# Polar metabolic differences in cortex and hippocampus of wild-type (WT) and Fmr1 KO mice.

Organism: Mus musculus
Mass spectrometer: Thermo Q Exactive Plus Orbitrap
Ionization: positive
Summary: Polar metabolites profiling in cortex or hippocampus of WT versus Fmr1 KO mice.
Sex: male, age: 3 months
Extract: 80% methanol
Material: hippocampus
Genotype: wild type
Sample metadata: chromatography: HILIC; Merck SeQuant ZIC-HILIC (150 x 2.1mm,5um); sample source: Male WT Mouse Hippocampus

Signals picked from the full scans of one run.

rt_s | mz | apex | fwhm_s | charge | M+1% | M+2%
206 | 176.038 | 6.1e5 | 27 | - | - | -
206 | 252.109 | 1.7e5 | 27 | - | - | -
206 | 253.118 | 1.4e5 | 30 | - | - | -
206 | 129.066 | 1.1e5 | 27 | - | - | -
206 | 182.165 | 6.4e4 | 26 | - | - | -
208 | 233.150 | 4.3e5 | 36 | - | - | -
208 | 138.128 | 1.0e5 | 30 | - | - | -
208 | 133.076 | 8.4e4 | 10 | - | - | -
208 | 933.506 | 7.3e4 | 23 | - | - | -
208 | 254.247 | 6.6e4 | 12 | - | - | -
208 | 206.067 | 6.4e4 | 9 | - | - | -
208 | 448.174 | 5.6e4 | 16 | - | - | -
208 | 151.087 | 4.9e4 | 12 | - | - | -
209 | 151.061 | 2.3e5 | 12 | - | - | -
209 | 306.111 | 1.3e5 | 53 | - | - | -
209 | 330.202 | 6.5e4 | 22 | - | - | -
209 | 330.166 | 5.1e4 | 16 | - | - | -
211 | 286.238 | 5.9e4 | 33 | - | - | -
211 | 251.114 | 4.7e4 | 13 | - | - | -
212 | 119.086 | 4.7e5 | 17 | - | - | -
212 | 103.956 | 4.3e5 | 7 | - | - | -
212 | 262.253 | 2.4e5 | 7 | - | - | -
212 | 105.954 | 2.3e5 | 6 | - | - | -
212 | 278.038 | 2.0e5 | 13 | - | - | -
212 | 121.029 | 1.8e5 | 62 | - | - | -
212 | 210.079 | 1.8e5 | 40 | - | - | -
212 | 227.102 | 1.6e5 | 35 | - | - | -
212 | 110.060 | 1.3e5 | 46 | - | - | -
212 | 710.592 | 1.3e5 | 19 | - | - | -
212 | 338.341 | 1.2e5 | 30 | - | - | -
212 | 333.147 | 1.2e5 | 25 | - | - | -
212 | 133.061 | 1.1e5 | 48 | - | - | -
212 | 185.092 | 9.7e4 | 40 | - | - | -
212 | 733.556 | 9.6e4 | 30 | - | - | -
212 | 212.087 | 8.5e4 | 9 | - | - | -
212 | 73.026 | 7.0e4 | 30 | - | - | -
212 | 159.157 | 5.5e4 | 16 | - | - | -
212 | 221.095 | 4.9e4 | 13 | - | - | -
214 | 377.145 | 6.3e5 | 25 | 1 | 21 | -
214 | 558.560 | 5.4e5 | 6 | 1 | 31 | -
214 | 528.514 | 4.0e5 | 7 | - | - | -
214 | 294.145 | 3.4e5 | 39 | - | - | -
214 | 154.061 | 2.5e5 | 25 | - | - | -
214 | 87.056 | 2.3e5 | 19 | - | - | -
214 | 250.051 | 1.8e5 | 27 | - | - | -
214 | 168.069 | 1.6e5 | 7 | - | - | -
214 | 232.145 | 1.6e5 | 17 | - | - | -
214 | 186.076 | 1.5e5 | 45 | - | - | -
214 | 550.555 | 1.3e5 | 14 | - | - | -
214 | 546.524 | 1.2e5 | 19 | - | - | -
214 | 285.298 | 1.1e5 | 10 | - | - | -
214 | 277.199 | 7.6e4 | 36 | - | - | -
214 | 195.076 | 7.5e4 | 17 | - | - | -
214 | 253.128 | 6.9e4 | 25 | - | - | -
214 | 175.131 | 4.3e4 | 13 | - | - | -
215 | 189.123 | 5.3e5 | 76 | - | - | -
215 | 887.562 | 9.5e4 | 43 | - | - | -
215 | 236.095 | 9.0e4 | 30 | - | - | -
215 | 949.331 | 8.4e4 | 20 | - | - | -
215 | 256.082 | 8.2e4 | 26 | - | - | -
215 | 405.162 | 7.9e4 | 25 | - | - | -
215 | 286.103 | 7.8e4 | 29 | - | - | -
215 | 151.039 | 6.2e4 | 27 | - | - | -
215 | 251.200 | 5.8e4 | 13 | - | - | -
215 | 233.103 | 4.7e4 | 12 | - | - | -
216 | 111.092 | 8.0e5 | 6 | - | - | -
216 | 113.035 | 7.9e5 | 23 | - | - | -
216 | 211.092 | 1.3e5 | 25 | - | - | -
216 | 99.044 | 1.2e5 | 45 | - | - | -
216 | 128.107 | 1.1e5 | 79 | - | - | -
216 | 73.077 | 7.9e4 | 14 | - | - | -
216 | 120.056 | 6.8e4 | 10 | - | - | -
216 | 193.122 | 6.4e4 | 30 | - | - | -
216 | 172.156 | 4.7e4 | 13 | - | - | -
218 | 104.107 | 1.0e6 | 12 | - | - | -
218 | 357.213 | 1.5e5 | 75 | - | - | -
218 | 138.091 | 8.1e4 | 16 | - | - | -
218 | 120.102 | 8.1e4 | 7 | - | - | -
218 | 112.087 | 6.4e4 | 27 | - | - | -
218 | 169.086 | 6.2e4 | 29 | - | - | -
218 | 195.138 | 6.1e4 | 14 | - | - | -
218 | 312.191 | 5.1e4 | 9 | - | - | -
219 | 154.123 | 2.9e5 | 30 | - | - | -
219 | 102.055 | 1.9e5 | 38 | - | - | -
219 | 326.207 | 1.5e5 | 49 | - | - | -
219 | 131.118 | 8.7e4 | 33 | - | - | -
219 | 107.090 | 7.8e4 | 17 | - | - | -
219 | 428.275 | 6.1e4 | 23 | - | - | -
219 | 890.654 | 5.3e4 | 13 | - | - | -
221 | 142.086 | 3.7e5 | 33 | - | - | -
221 | 103.956 | 3.2e5 | 6 | - | - | -
221 | 137.046 | 2.0e5 | 36 | - | - | -
221 | 172.146 | 8.5e4 | 35 | - | - | -
221 | 241.179 | 5.3e4 | 10 | - | - | -
222 | 114.092 | 7.0e5 | 56 | - | - | -
222 | 85.029 | 1.9e5 | 38 | - | - | -
222 | 196.064 | 1.8e5 | 37 | - | - | -
222 | 81.034 | 1.7e5 | 29 | - | - | -
222 | 72.045 | 1.3e5 | 37 | - | - | -
222 | 214.099 | 1.3e5 | 50 | - | - | -
222 | 111.056 | 8.4e4 | 39 | - | - | -
222 | 784.399 | 7.1e4 | 12 | - | - | -
222 | 230.138 | 6.0e4 | 13 | - | - | -
224 | 119.086 | 4.3e5 | 23 | - | - | -
224 | 276.195 | 3.8e5 | 131 | - | - | -
224 | 225.131 | 1.7e5 | 38 | - | - | -
224 | 383.217 | 1.2e5 | 27 | - | - | -
224 | 117.055 | 1.1e5 | 23 | - | - | -
224 | 280.162 | 9.7e4 | 42 | - | - | -
224 | 172.169 | 8.3e4 | 40 | - | - | -
224 | 688.155 | 7.3e4 | 19 | - | - | -
224 | 261.145 | 7.1e4 | 10 | - | - | -
224 | 254.102 | 6.5e4 | 14 | - | - | -
224 | 297.242 | 6.0e4 | 14 | - | - | -
225 | 98.985 | 9.5e5 | 66 | - | - | -
225 | 121.040 | 4.9e5 | 27 | - | - | -
225 | 240.102 | 3.2e5 | 29 | - | - | -
225 | 268.136 | 1.0e5 | 10 | - | - | -
225 | 89.060 | 8.1e4 | 37 | - | - | -
225 | 89.071 | 7.9e4 | 23 | - | - | -
225 | 134.118 | 7.2e4 | 36 | - | - | -
225 | 188.103 | 6.0e4 | 7 | - | - | -
225 | 230.254 | 5.7e4 | 16 | - | - | -
227 | 312.130 | 3.6e5 | 27 | - | - | -
227 | 273.078 | 5.8e4 | 12 | - | - | -
228 | 118.123 | 4.7e5 | 32 | - | - | -
228 | 326.279 | 1.2e5 | 35 | - | - | -
228 | 143.118 | 1.2e5 | 39 | - | - | -
228 | 130.123 | 8.0e4 | 12 | - | - | -
229 | 548.540 | 1.1e6 | 6 | 1 | 49 | -
229 | 279.093 | 6.9e5 | 7 | - | - | -
229 | 284.295 | 6.1e5 | 6 | - | - | -
229 | 558.560 | 5.3e5 | 6 | - | - | -
229 | 528.513 | 5.3e5 | 4 | 1 | 39 | -
229 | 183.185 | 4.4e5 | 6 | - | - | -
229 | 172.112 | 4.1e5 | 7 | - | - | -
229 | 159.100 | 3.6e5 | 10 | - | - | -
229 | 243.185 | 3.6e5 | 4 | - | - | -
229 | 262.253 | 3.3e5 | 7 | - | - | -
229 | 280.096 | 2.3e5 | 7 | - | - | -
229 | 198.128 | 2.1e5 | 16 | - | - | -
229 | 131.064 | 2.1e5 | 6 | - | - | -
229 | 126.055 | 2.0e5 | 13 | - | - | -
229 | 94.065 | 1.8e5 | 9 | - | - | -
229 | 240.232 | 1.6e5 | 16 | - | - | -
229 | 435.166 | 1.5e5 | 9 | - | - | -
229 | 212.103 | 1.5e5 | 9 | - | - | -
229 | 284.196 | 1.4e5 | 49 | - | - | -
229 | 267.963 | 1.4e5 | 10 | - | - | -
229 | 153.139 | 1.4e5 | 35 | - | - | -
229 | 129.048 | 1.3e5 | 9 | - | - | -
229 | 99.092 | 1.3e5 | 13 | - | - | -
229 | 316.102 | 1.2e5 | 29 | - | - | -
229 | 167.081 | 1.1e5 | 39 | - | - | -
229 | 83.086 | 7.2e4 | 14 | - | - | -
229 | 101.108 | 6.5e4 | 10 | - | - | -
231 | 151.061 | 4.2e5 | 29 | - | - | -
231 | 180.088 | 2.1e5 | 30 | - | - | -
231 | 233.151 | 1.5e5 | 10 | - | - | -
231 | 173.081 | 1.4e5 | 52 | - | - | -
231 | 217.107 | 1.2e5 | 48 | - | - | -
231 | 242.284 | 8.3e4 | 43 | - | - | -
231 | 129.139 | 6.1e4 | 10 | - | - | -
232 | 119.035 | 3.7e5 | 13 | - | - | -
232 | 174.112 | 1.7e5 | 76 | - | - | -
232 | 204.123 | 1.5e5 | 45 | - | - | -
232 | 124.039 | 1.5e5 | 24 | - | - | -
232 | 205.086 | 1.2e5 | 55 | - | - | -
232 | 274.164 | 1.0e5 | 20 | - | - | -
232 | 283.103 | 9.5e4 | 22 | - | - | -
232 | 184.181 | 8.3e4 | 39 | - | - | -
234 | 73.077 | 1.2e5 | 14 | - | - | -
234 | 171.145 | 1.1e5 | 19 | - | - | -
234 | 196.169 | 6.7e4 | 13 | - | - | -
235 | 463.160 | 1.8e5 | 22 | - | - | -
235 | 83.050 | 7.9e4 | 43 | - | - | -
237 | 268.062 | 2.5e5 | 7 | - | - | -
237 | 273.070 | 1.9e5 | 23 | - | - | -
237 | 122.060 | 1.1e5 | 16 | - | - | -
237 | 107.071 | 9.2e4 | 56 | - | - | -
237 | 213.159 | 8.4e4 | 43 | - | - | -
237 | 583.197 | 6.9e4 | 30 | - | - | -
238 | 146.980 | 6.0e5 | 7 | - | - | -
238 | 240.142 | 1.3e5 | 49 | - | - | -
238 | 178.119 | 1.3e5 | 11 | - | - | -
238 | 300.779 | 1.2e5 | 32 | - | - | -
240 | 188.129 | 1.2e5 | 19 | - | - | -
240 | 136.076 | 1.2e5 | 24 | - | - | -
240 | 256.263 | 1.1e5 | 17 | - | - | -
240 | 180.129 | 7.8e4 | 13 | - | - | -
241 | 294.100 | 6.5e5 | 39 | 1 | 16 | -
241 | 259.165 | 2.6e5 | 62 | - | - | -
241 | 212.103 | 1.7e5 | 13 | - | - | -
241 | 125.107 | 1.2e5 | 42 | - | - | -
241 | 119.049 | 1.1e5 | 34 | - | - | -
241 | 279.101 | 9.1e4 | 23 | - | - | -
241 | 73.026 | 9.0e4 | 29 | - | - | -
242 | 268.059 | 4.8e5 | 9 | - | - | -
242 | 268.152 | 4.1e5 | 7 | - | - | -
242 | 948.327 | 1.8e5 | 73 | - | - | -
